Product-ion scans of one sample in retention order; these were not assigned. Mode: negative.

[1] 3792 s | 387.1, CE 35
Mass | rel_int
:--- | :---
112.9 | 23
161.0 | 59
178.8 | 24
213.9 | 30
226.6 | 28
229.1 | 18
253.0 | 16
255.3 | 33
257.1 | 30
261.1 | 21
273.4 | 43
297.0 | 23
299.4 | 39
308.2 | 32
322.8 | 55
325.3 | 22
332.2 | 37
339.4 | 27
341.2 | 999
342.7 | 37
343.6 | 64
344.3 | 38
345.3 | 19
348.2 | 28
351.4 | 166
356.1 | 61
368.6 | 115
369.3 | 441

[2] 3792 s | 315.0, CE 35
Mass | rel_int
:--- | :---
181.0 | 10
271.1 | 21
272.1 | 14
284.9 | 13
287.1 | 24
297.2 | 21
300.0 | 999

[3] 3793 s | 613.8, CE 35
Mass | rel_int
:--- | :---
206.0 | 176
283.2 | 175
311.4 | 187
327.0 | 170
337.0 | 283
373.9 | 204
380.5 | 303
383.3 | 363
409.3 | 460
415.9 | 248
423.4 | 234
450.2 | 261
451.6 | 204
461.1 | 249
478.2 | 225
487.6 | 999
517.1 | 226
522.3 | 229
523.3 | 321
526.4 | 367
567.4 | 343
569.4 | 174
570.2 | 462
586.8 | 518
596.1 | 234
598.4 | 251
599.1 | 274
604.0 | 261

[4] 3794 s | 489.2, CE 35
Mass | rel_int
:--- | :---
191.0 | 34
203.2 | 65
231.2 | 39
243.1 | 38
257.2 | 65
261.3 | 56
271.2 | 65
289.2 | 75
297.2 | 23
299.2 | 33
305.1 | 16
307.3 | 18
315.2 | 91
325.2 | 90
327.3 | 20
333.2 | 666
343.2 | 17
353.1 | 87
401.4 | 51
409.2 | 43
411.3 | 266
427.1 | 27
429.2 | 40
439.1 | 17
445.4 | 28
452.7 | 18
471.2 | 999
472.4 | 19

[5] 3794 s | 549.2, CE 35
Mass | rel_int
:--- | :---
357.3 | 22
386.4 | 25
387.4 | 14
391.1 | 10
403.2 | 21
404.6 | 14
410.4 | 26
432.2 | 14
443.3 | 12
451.2 | 22
459.5 | 21
461.1 | 26
469.4 | 33
484.8 | 32
488.3 | 23
503.3 | 999
505.3 | 23
506.0 | 10
517.6 | 85
521.4 | 21
531.0 | 156
532.0 | 19

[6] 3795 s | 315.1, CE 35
Mass | rel_int
:--- | :---
181.0 | 12
271.2 | 13
287.1 | 15
297.2 | 15
300.0 | 999

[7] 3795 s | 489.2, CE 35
Mass | rel_int
:--- | :---
203.3 | 78
231.1 | 54
243.2 | 34
257.2 | 83
259.2 | 30
261.2 | 36
271.3 | 31
289.1 | 71
298.3 | 25
299.1 | 45
315.3 | 73
325.3 | 58
326.2 | 29
333.2 | 715
334.3 | 191
353.2 | 32
354.2 | 27
401.3 | 46
410.0 | 46
411.2 | 158
412.3 | 96
428.4 | 40
429.2 | 54
430.1 | 54
443.4 | 24
446.2 | 27
471.2 | 999
472.3 | 380

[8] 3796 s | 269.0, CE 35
Mass | rel_int
:--- | :---
117.0 | 49
143.0 | 32
148.9 | 405
151.1 | 193
159.1 | 127
163.2 | 30
167.0 | 69
172.4 | 39
175.9 | 53
179.2 | 40
181.2 | 114
183.1 | 148
185.0 | 49
197.1 | 196
201.1 | 173
207.2 | 54
213.1 | 54
222.9 | 103
223.9 | 94
225.1 | 999
226.1 | 58
227.0 | 122
239.1 | 37
241.3 | 46
242.6 | 40
251.2 | 579
253.1 | 68
269.1 | 364

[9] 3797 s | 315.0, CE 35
Mass | rel_int
:--- | :---
166.0 | 10
181.0 | 16
256.1 | 13
272.2 | 14
287.0 | 17
297.3 | 22
300.0 | 999

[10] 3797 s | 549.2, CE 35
Mass | rel_int
:--- | :---
207.9 | 16
279.2 | 18
339.2 | 25
368.3 | 25
387.3 | 46
396.4 | 55
397.0 | 29
418.3 | 10
428.5 | 33
431.2 | 52
445.3 | 21
453.5 | 10
456.4 | 20
459.2 | 23
461.7 | 13
465.7 | 15
480.7 | 45
489.0 | 106
495.0 | 14
503.2 | 999
505.3 | 62
513.0 | 59
518.7 | 25
520.7 | 51
522.6 | 17
531.1 | 85
531.7 | 28
533.5 | 19

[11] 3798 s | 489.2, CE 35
Mass | rel_int
:--- | :---
203.1 | 35
204.1 | 32
231.2 | 39
257.3 | 89
271.2 | 56
275.3 | 36
289.3 | 84
299.0 | 35
309.2 | 30
315.1 | 60
316.2 | 34
325.3 | 56
333.2 | 657
334.3 | 434
351.1 | 27
353.1 | 73
359.8 | 34
383.1 | 43
395.3 | 29
401.3 | 27
410.3 | 53
411.3 | 143
412.3 | 222
429.3 | 76
430.3 | 37
444.2 | 38
471.2 | 721
472.3 | 999

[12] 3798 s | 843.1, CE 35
Mass | rel_int
:--- | :---
326.1 | 303
355.3 | 394
365.0 | 468
471.8 | 229
540.2 | 111
567.3 | 257
578.1 | 418
589.3 | 141
639.2 | 183
681.3 | 307
732.6 | 400
746.5 | 696
782.2 | 323
794.6 | 378
796.4 | 359
797.2 | 999
810.5 | 559
811.1 | 289
825.4 | 918

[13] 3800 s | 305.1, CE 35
Mass | rel_int
:--- | :---
97.0 | 71
100.9 | 101
112.9 | 263
119.0 | 51
125.0 | 141
140.9 | 50
143.0 | 342
150.8 | 45
155.1 | 54
160.9 | 252
167.1 | 67
172.9 | 47
175.0 | 93
179.1 | 262
185.0 | 101
197.1 | 144
215.0 | 163
227.0 | 62
229.0 | 52
243.2 | 72
245.2 | 131
259.1 | 112
259.9 | 63
269.0 | 117
275.0 | 212
277.2 | 89
286.1 | 655
287.2 | 999

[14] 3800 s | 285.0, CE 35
Mass | rel_int
:--- | :---
107.0 | 35
150.9 | 266
163.1 | 51
165.1 | 62
167.1 | 32
168.9 | 69
171.1 | 50
185.1 | 58
187.0 | 36
195.0 | 46
197.3 | 73
199.1 | 46
211.0 | 61
213.1 | 208
214.1 | 142
215.1 | 34
223.3 | 86
229.0 | 119
239.1 | 164
240.4 | 156
241.2 | 565
243.2 | 118
249.3 | 63
255.0 | 41
257.1 | 226
267.1 | 999
269.3 | 98
285.2 | 308

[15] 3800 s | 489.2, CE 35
Mass | rel_int
:--- | :---
175.3 | 29
203.1 | 79
231.0 | 93
257.2 | 61
259.3 | 28
261.3 | 60
262.3 | 37
289.1 | 102
299.3 | 46
305.2 | 28
309.2 | 27
315.2 | 114
325.2 | 113
326.3 | 35
333.2 | 846
334.2 | 327
351.2 | 34
353.2 | 83
354.3 | 64
383.5 | 34
393.8 | 25
402.5 | 30
411.3 | 239
412.3 | 186
429.2 | 81
430.3 | 63
471.2 | 999
472.3 | 710

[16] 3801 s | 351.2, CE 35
Mass | rel_int
:--- | :---
161.0 | 12
173.0 | 12
233.1 | 15
251.2 | 16
253.3 | 23
269.0 | 21
271.3 | 45
288.7 | 20
289.3 | 10
305.1 | 390
315.4 | 43
323.2 | 27
333.3 | 999
334.2 | 29

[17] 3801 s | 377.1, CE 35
Mass | rel_int
:--- | :---
113.0 | 122
143.1 | 86
153.0 | 64
160.9 | 467
179.0 | 744
187.1 | 76
217.2 | 66
221.2 | 103
251.0 | 89
263.1 | 74
277.1 | 73
280.9 | 471
287.3 | 60
305.1 | 86
308.6 | 67
310.0 | 85
314.5 | 77
315.3 | 66
319.5 | 76
323.0 | 118
330.5 | 76
331.1 | 240
333.2 | 674
340.3 | 59
341.1 | 999
344.7 | 81
358.7 | 403
359.4 | 657

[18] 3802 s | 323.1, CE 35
Mass | rel_int
:--- | :---
101.0 | 288
113.0 | 358
119.0 | 85
124.9 | 69
128.9 | 39
131.0 | 54
137.0 | 19
143.0 | 255
158.8 | 19
161.0 | 999
167.0 | 59
179.0 | 196
185.0 | 32
203.0 | 137
215.0 | 24
221.1 | 194
233.1 | 821
235.1 | 81
245.2 | 40
251.0 | 28
263.2 | 40
275.0 | 43
277.0 | 79
279.2 | 61
287.2 | 22
292.5 | 22
293.2 | 68
305.2 | 318

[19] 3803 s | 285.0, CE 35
Mass | rel_int
:--- | :---
106.9 | 145
151.0 | 923
153.9 | 95
155.1 | 128
167.0 | 95
169.1 | 311
173.0 | 86
185.0 | 241
187.2 | 127
195.2 | 101
197.0 | 126
199.0 | 96
213.0 | 389
214.1 | 228
215.0 | 142
223.1 | 98
225.3 | 135
229.1 | 191
239.1 | 373
240.1 | 151
241.2 | 999
243.1 | 239
255.6 | 100
257.2 | 799
266.5 | 138
267.2 | 989
269.2 | 140
285.1 | 753

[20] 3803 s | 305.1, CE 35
Mass | rel_int
:--- | :---
101.0 | 104
112.9 | 185
125.0 | 289
126.9 | 170
143.0 | 549
152.8 | 70
161.1 | 202
165.0 | 67
167.2 | 78
176.9 | 105
179.0 | 153
185.0 | 78
197.1 | 96
209.0 | 85
210.3 | 75
215.1 | 228
227.0 | 67
231.2 | 124
233.2 | 74
245.2 | 174
259.1 | 116
261.2 | 205
263.1 | 81
275.0 | 221
277.1 | 166
286.2 | 921
287.2 | 999
288.2 | 84

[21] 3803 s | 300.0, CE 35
Mass | rel_int
:--- | :---
138.0 | 69
165.9 | 179
167.0 | 77
174.1 | 62
183.5 | 36
193.8 | 71
200.1 | 123
202.1 | 193
216.1 | 249
225.5 | 32
227.1 | 240
228.1 | 115
229.1 | 125
237.2 | 49
238.1 | 45
239.1 | 65
243.3 | 112
244.1 | 118
253.2 | 68
255.0 | 999
256.1 | 694
257.2 | 85
271.1 | 348
272.2 | 298
281.2 | 312
282.3 | 134
283.2 | 126
284.1 | 38

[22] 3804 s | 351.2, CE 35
Mass | rel_int
:--- | :---
143.2 | 14
160.9 | 11
173.1 | 24
179.0 | 12
233.2 | 20
253.0 | 17
263.5 | 12
269.1 | 18
271.3 | 36
289.3 | 34
291.3 | 13
305.0 | 437
307.1 | 23
308.6 | 11
315.1 | 41
323.2 | 52
333.3 | 999
334.3 | 34

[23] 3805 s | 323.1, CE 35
Mass | rel_int
:--- | :---
101.0 | 194
111.0 | 17
112.9 | 280
118.9 | 67
124.9 | 74
128.9 | 19
130.9 | 43
143.0 | 258
159.1 | 44
160.9 | 999
167.0 | 36
179.0 | 128
203.0 | 106
211.0 | 41
215.1 | 51
221.1 | 169
227.1 | 17
233.1 | 761
235.2 | 106
245.1 | 55
251.0 | 41
263.2 | 43
275.2 | 58
277.1 | 93
279.3 | 53
287.2 | 28
293.0 | 40
305.2 | 441

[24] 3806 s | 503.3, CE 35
Mass | rel_int
:--- | :---
161.0 | 69
280.8 | 60
321.3 | 57
323.0 | 262
335.5 | 90
339.3 | 100
341.2 | 97
349.4 | 220
357.3 | 62
363.4 | 160
367.4 | 236
369.4 | 999
383.4 | 622
387.4 | 177
389.4 | 58
397.4 | 241
403.3 | 71
407.3 | 331
423.3 | 221
431.4 | 151
437.1 | 71
439.4 | 433
441.5 | 323
455.3 | 105
457.4 | 482
459.4 | 70
485.3 | 806
486.4 | 91

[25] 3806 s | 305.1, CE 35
Mass | rel_int
:--- | :---
97.1 | 38
100.9 | 129
113.0 | 169
119.0 | 79
125.0 | 285
127.0 | 210
141.1 | 67
143.0 | 717
154.9 | 105
161.0 | 285
167.1 | 87
179.0 | 253
182.9 | 44
197.0 | 100
199.2 | 40
215.0 | 162
217.1 | 64
221.1 | 46
227.2 | 83
243.2 | 128
245.1 | 53
261.2 | 130
268.4 | 48
275.1 | 160
277.1 | 85
286.3 | 999
287.3 | 840
289.3 | 59

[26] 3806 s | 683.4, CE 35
Mass | rel_int
:--- | :---
502.3 | 12
503.5 | 999
537.5 | 26
538.9 | 15
587.2 | 18
637.2 | 11
638.9 | 23
645.1 | 23
665.0 | 35

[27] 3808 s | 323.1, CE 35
Mass | rel_int
:--- | :---
97.0 | 22
100.9 | 267
113.0 | 295
118.9 | 37
125.0 | 107
129.0 | 34
131.0 | 49
143.0 | 255
159.0 | 29
161.0 | 999
167.1 | 37
178.9 | 166
197.1 | 52
203.0 | 113
211.0 | 24
215.1 | 27
221.1 | 201
233.0 | 791
235.2 | 109
245.1 | 30
251.1 | 28
261.4 | 34
263.0 | 40
275.0 | 63
277.1 | 117
279.2 | 73
293.1 | 65
305.2 | 491

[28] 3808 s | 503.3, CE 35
Mass | rel_int
:--- | :---
160.9 | 67
179.0 | 57
321.3 | 113
323.3 | 92
335.3 | 117
339.3 | 118
349.4 | 293
357.4 | 62
359.4 | 60
363.5 | 92
367.3 | 142
369.3 | 999
377.5 | 140
383.4 | 429
387.4 | 137
393.6 | 87
397.4 | 248
407.4 | 386
421.5 | 140
423.4 | 76
425.3 | 167
431.4 | 212
439.4 | 232
441.6 | 318
457.4 | 530
459.5 | 76
485.4 | 855
486.3 | 71

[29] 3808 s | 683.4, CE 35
Mass | rel_int
:--- | :---
431.4 | 12
503.4 | 999
615.5 | 10
639.2 | 32
647.4 | 14
653.5 | 21
655.0 | 19
665.2 | 12

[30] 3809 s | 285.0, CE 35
Mass | rel_int
:--- | :---
145.0 | 132
150.9 | 838
152.0 | 381
169.0 | 222
170.0 | 122
171.0 | 150
172.1 | 158
185.2 | 220
187.1 | 124
195.9 | 204
199.1 | 151
201.2 | 137
212.3 | 167
213.1 | 326
214.1 | 463
215.1 | 200
225.4 | 124
229.1 | 325
239.4 | 167
241.0 | 821
242.1 | 676
243.2 | 181
244.1 | 158
257.1 | 458
258.1 | 428
267.1 | 999
268.0 | 386
285.1 | 420

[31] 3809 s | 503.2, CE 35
Mass | rel_int
:--- | :---
161.0 | 58
321.4 | 189
323.1 | 167
335.4 | 74
337.3 | 62
339.4 | 240
349.3 | 267
357.3 | 145
363.4 | 227
365.3 | 77
367.3 | 320
369.3 | 979
377.3 | 195
383.3 | 599
387.4 | 289
395.5 | 75
397.5 | 265
407.4 | 571
421.4 | 176
423.4 | 329
425.5 | 132
431.4 | 202
439.4 | 438
441.5 | 399
457.4 | 480
472.6 | 70
484.9 | 178
485.6 | 999

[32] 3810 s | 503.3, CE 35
Mass | rel_int
:--- | :---
321.3 | 121
323.1 | 130
335.4 | 73
337.4 | 41
339.3 | 170
349.3 | 149
351.5 | 44
357.4 | 131
359.6 | 61
363.3 | 215
367.3 | 143
369.3 | 881
377.4 | 85
381.3 | 54
383.3 | 608
387.3 | 167
393.4 | 50
397.4 | 168
407.4 | 246
421.6 | 68
423.4 | 177
425.5 | 41
431.4 | 141
439.4 | 228
441.4 | 134
457.5 | 350
485.4 | 999
486.3 | 48

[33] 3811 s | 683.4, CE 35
Mass | rel_int
:--- | :---
341.1 | 14
503.5 | 999
637.4 | 33
665.3 | 24

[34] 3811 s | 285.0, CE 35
Mass | rel_int
:--- | :---
151.0 | 864
152.0 | 182
154.0 | 203
169.2 | 141
170.1 | 201
173.1 | 250
173.9 | 148
185.1 | 303
186.0 | 181
187.1 | 177
195.0 | 181
199.1 | 221
213.1 | 516
214.1 | 267
215.1 | 277
229.0 | 445
230.0 | 210
239.1 | 269
240.1 | 287
241.1 | 920
242.1 | 788
243.1 | 300
244.0 | 150
256.9 | 794
258.1 | 553
267.2 | 946
268.1 | 375
285.1 | 999

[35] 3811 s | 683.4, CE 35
Mass | rel_int
:--- | :---
298.0 | 14
503.6 | 258
504.5 | 999
506.3 | 17
518.1 | 14
535.5 | 11
538.3 | 14
545.2 | 29
594.4 | 26
625.1 | 11
638.0 | 44
656.2 | 11
666.1 | 34
667.9 | 14
683.5 | 33

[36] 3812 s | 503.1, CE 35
Mass | rel_int
:--- | :---
178.9 | 72
321.3 | 59
323.2 | 51
335.4 | 73
339.5 | 62
341.3 | 63
349.4 | 220
351.6 | 49
357.3 | 151
359.4 | 55
363.4 | 161
367.4 | 106
369.3 | 674
377.5 | 78
381.3 | 86
383.4 | 413
387.5 | 179
393.5 | 59
397.4 | 174
407.4 | 343
421.4 | 119
423.5 | 125
425.5 | 76
431.4 | 91
439.5 | 185
441.4 | 310
457.5 | 383
485.4 | 999

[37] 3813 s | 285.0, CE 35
Mass | rel_int
:--- | :---
150.9 | 999
152.0 | 250
162.9 | 142
169.0 | 298
170.1 | 128
185.1 | 286
196.1 | 156
197.1 | 125
199.1 | 198
201.0 | 157
212.2 | 161
213.1 | 459
214.1 | 478
215.1 | 190
229.2 | 242
239.1 | 234
240.0 | 184
241.0 | 818
242.0 | 613
243.1 | 193
244.1 | 174
256.1 | 144
257.2 | 597
258.1 | 529
267.1 | 615
268.2 | 316
269.2 | 155
285.0 | 763

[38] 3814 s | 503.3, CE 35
Mass | rel_int
:--- | :---
349.3 | 163
357.5 | 86
363.4 | 210
364.4 | 92
367.4 | 170
369.2 | 602
370.4 | 346
377.5 | 84
383.3 | 582
384.4 | 265
387.3 | 209
388.4 | 83
397.3 | 188
398.3 | 99
407.4 | 222
408.4 | 195
422.4 | 97
423.5 | 201
425.6 | 81
431.3 | 134
439.4 | 80
440.3 | 93
441.4 | 233
442.3 | 163
457.4 | 234
458.4 | 167
485.4 | 999
486.3 | 754

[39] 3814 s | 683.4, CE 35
Mass | rel_int
:--- | :---
312.1 | 20
330.0 | 10
493.1 | 25
503.6 | 315
504.5 | 999
536.3 | 11
556.5 | 13
566.6 | 18
596.5 | 45
624.4 | 22
638.2 | 77
647.5 | 12
653.5 | 31

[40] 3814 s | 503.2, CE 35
Mass | rel_int
:--- | :---
221.2 | 45
321.4 | 99
323.2 | 54
335.6 | 81
337.5 | 35
339.3 | 70
349.4 | 147
351.4 | 40
357.3 | 99
363.4 | 187
367.3 | 134
369.4 | 501
377.4 | 113
381.4 | 34
383.3 | 436
387.4 | 196
393.4 | 34
397.4 | 175
407.4 | 273
409.4 | 38
421.4 | 94
423.5 | 81
425.4 | 54
431.5 | 143
439.4 | 141
441.5 | 173
457.4 | 278
485.5 | 999

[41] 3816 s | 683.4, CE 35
Mass | rel_int
:--- | :---
365.3 | 25
432.4 | 15
461.3 | 23
495.3 | 14
503.7 | 320
504.5 | 999
505.7 | 30
526.4 | 23
552.1 | 25
587.9 | 36
599.7 | 39
610.3 | 10
640.5 | 45
662.8 | 46
665.6 | 32
666.4 | 13
669.1 | 26
670.1 | 24

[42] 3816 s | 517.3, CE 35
Mass | rel_int
:--- | :---
381.3 | 13
393.5 | 12
397.5 | 40
419.4 | 11
427.4 | 14
437.4 | 177
439.4 | 32
441.4 | 186
442.3 | 12
453.3 | 36
455.4 | 81
457.4 | 26
471.4 | 191
473.5 | 97
481.3 | 14
499.4 | 999
500.4 | 47

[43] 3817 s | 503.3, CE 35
Mass | rel_int
:--- | :---
335.5 | 107
339.3 | 126
340.4 | 146
349.5 | 92
350.3 | 92
357.3 | 125
358.4 | 96
363.5 | 95
364.4 | 140
367.3 | 111
368.6 | 99
369.4 | 509
370.4 | 519
377.2 | 94
383.5 | 486
384.3 | 325
387.3 | 188
398.5 | 147
407.3 | 308
408.5 | 263
431.4 | 125
432.4 | 156
441.4 | 181
442.4 | 187
457.6 | 179
458.4 | 180
485.5 | 822
486.4 | 999

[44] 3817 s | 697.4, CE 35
Mass | rel_int
:--- | :---
274.9 | 11
299.1 | 22
353.2 | 10
357.1 | 12
401.3 | 16
413.3 | 16
434.0 | 21
446.5 | 13
488.2 | 30
489.1 | 17
505.3 | 16
517.4 | 999
520.7 | 16
535.4 | 17
601.3 | 33
634.5 | 15
639.1 | 11
643.1 | 14
650.5 | 21
652.0 | 24
668.9 | 26
679.3 | 46

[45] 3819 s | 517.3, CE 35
Mass | rel_int
:--- | :---
377.4 | 12
397.4 | 39
427.5 | 15
437.5 | 139
439.4 | 23
441.4 | 185
442.5 | 11
453.4 | 25
455.4 | 91
471.4 | 118
473.3 | 52
481.4 | 15
499.4 | 999
500.4 | 43

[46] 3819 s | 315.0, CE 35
Mass | rel_int
:--- | :---
181.0 | 17
256.2 | 16
271.1 | 11
287.1 | 16
297.3 | 18
300.0 | 999
301.1 | 12

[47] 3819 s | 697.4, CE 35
Mass | rel_int
:--- | :---
376.1 | 12
489.7 | 28
510.3 | 10
517.4 | 999
519.6 | 26
545.1 | 15
679.5 | 16

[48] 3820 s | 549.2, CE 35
Mass | rel_int
:--- | :---
264.3 | 17
340.9 | 13
357.2 | 24
367.3 | 10
387.7 | 23
395.5 | 15
405.4 | 14
429.4 | 20
449.5 | 16
451.3 | 129
465.8 | 23
469.3 | 11
477.1 | 12
481.2 | 38
486.5 | 22
488.8 | 14
494.2 | 13
503.2 | 999
505.8 | 18
506.9 | 11
512.4 | 10
513.0 | 13
530.7 | 51
531.5 | 147
532.4 | 24

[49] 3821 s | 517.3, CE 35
Mass | rel_int
:--- | :---
381.5 | 12
393.4 | 21
397.4 | 50
427.5 | 14
437.4 | 125
439.4 | 18
441.3 | 208
453.4 | 18
455.4 | 95
457.3 | 31
471.4 | 163
473.4 | 52
481.4 | 23
499.4 | 999
500.5 | 26

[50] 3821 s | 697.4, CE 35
Mass | rel_int
:--- | :---
463.3 | 17
517.4 | 999
519.4 | 16
524.3 | 15
588.2 | 10
621.2 | 22
639.7 | 12
688.0 | 13

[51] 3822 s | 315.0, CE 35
Mass | rel_int
:--- | :---
256.1 | 12
271.1 | 10
272.1 | 15
287.1 | 26
297.2 | 20
300.1 | 999

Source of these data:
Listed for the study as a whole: food metagenome, blank sample
Instrument: LTQ-FT (Thermo Fisher Scientific)
Sample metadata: organism: food metagenome; food: Honey
Title: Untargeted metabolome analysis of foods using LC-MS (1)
